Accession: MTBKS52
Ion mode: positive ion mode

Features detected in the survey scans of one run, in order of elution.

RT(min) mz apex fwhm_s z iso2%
1.34 143.034 1.6e1 3 - -
1.35 128.952 1.3e1 3 - -
1.35 187.019 9.1e0 3 - -
1.36 141.959 2.6e1 6 - -
1.37 495.029 1.1e1 4 - -
1.38 113.966 1.3e1 5 - -
1.39 492.182 1.8e1 5 - -
1.39 305.994 1.0e1 4 - -
1.40 102.053 1.6e1 6 - -
1.40 152.054 1.4e1 6 - -
1.42 383.084 2.5e1 5 - -
1.42 123.057 1.9e1 8 - -
1.42 158.961 1.7e1 8 - -
1.43 452.000 1.3e1 3 - -
1.44 104.053 3.7e1 3 - -
1.44 408.003 1.5e1 4 - -
1.45 113.029 3.1e1 3 - -
1.45 102.054 1.2e1 5 - -
1.46 143.957 1.0e1 4 - -
1.47 185.009 3.6e1 6 - -
1.48 148.061 5.4e1 12 - -
1.48 104.107 3.7e1 7 - -
1.49 405.983 4.7e1 5 - -
1.49 542.054 1.3e1 3 - -
1.49 285.977 1.1e1 6 - -
1.50 449.977 4.5e1 4 - -
1.50 141.020 3.8e1 5 - -
1.50 189.040 2.2e1 7 - -
1.50 123.011 1.6e1 5 - -
1.50 115.036 1.4e1 7 - -
1.51 452.996 1.8e1 5 - -
1.51 116.068 9.1e0 8 - -
1.51 223.067 7.1e0 4 - -
1.51 157.015 4.3e1 11 - -
1.51 111.011 4.1e1 5 - -
1.51 230.996 4.0e1 3 - -
1.51 305.145 1.0e1 8 - -
1.52 406.148 3.1e1 3 - -
1.52 263.962 1.9e1 4 - -
1.52 426.007 1.5e1 5 - -
1.52 106.054 1.5e1 5 - -
1.52 314.987 1.4e1 3 - -
1.53 248.031 2.7e1 5 - -
1.53 187.109 2.7e1 3 - -
1.53 287.984 2.0e1 5 - -
1.54 415.106 2.2e1 2 - -
1.54 328.579 1.6e1 4 - -
1.54 726.065 1.2e1 4 - -
1.55 158.964 1.4e1 4 - -
1.56 229.155 4.5e1 6 - -
1.56 145.052 9.1e0 7 - -
1.56 305.998 8.3e0 6 - -
1.56 153.045 7.8e0 5 - -
1.57 130.968 2.1e1 13 - -
1.57 190.071 1.3e1 4 - -
1.58 113.967 1.9e1 7 - -
1.58 172.064 1.0e1 7 - -
1.59 188.094 1.4e1 4 - -
1.60 158.959 1.9e1 3 - -
1.60 116.075 1.3e1 4 - -
1.60 102.054 1.1e1 5 - -
1.61 128.954 2.0e1 10 - -
1.62 147.080 1.3e1 6 - -
1.63 228.971 4.6e1 9 - -
1.64 145.047 9.1e0 7 - -
1.65 211.969 2.1e1 7 - -
1.65 643.183 1.1e1 2 - -
1.66 495.018 7.1e0 3 - -
1.67 337.088 2.6e1 4 - -
1.67 397.037 9.4e0 5 - -
1.67 141.962 3.8e1 7 - -
1.69 212.054 8.1e0 4 - -
1.70 275.995 2.5e1 6 - -
1.70 170.082 1.3e1 4 - -
1.70 205.045 7.1e0 5 - -
1.71 141.963 4.1e1 6 - -
1.71 129.022 1.2e1 2 - -
1.72 113.969 2.1e1 4 - -
1.72 189.040 9.1e0 6 - -
1.72 259.974 8.5e0 5 - -
1.73 524.210 1.1e1 4 - -
1.75 148.064 3.0e1 6 - -
1.75 186.952 1.0e1 5 - -
1.76 139.004 8.0e0 4 - -
1.77 306.000 9.1e0 3 - -
1.78 348.074 4.8e1 4 - -
1.78 145.963 7.1e0 5 - -
1.78 158.967 3.3e1 7 - -
1.78 130.971 2.4e1 8 - -
1.79 141.958 4.4e1 4 - -
1.79 148.060 2.9e1 6 - -
1.79 113.967 1.5e1 2 - -
1.79 217.127 9.1e0 3 - -
1.80 538.132 4.0e1 7 - -
1.80 337.095 3.9e1 5 - -
1.80 228.024 1.2e1 6 - -
1.80 212.055 7.1e0 4 - -
1.81 172.065 3.9e1 2 - -
1.81 331.070 3.2e1 3 - -
1.81 673.176 2.9e1 4 - -
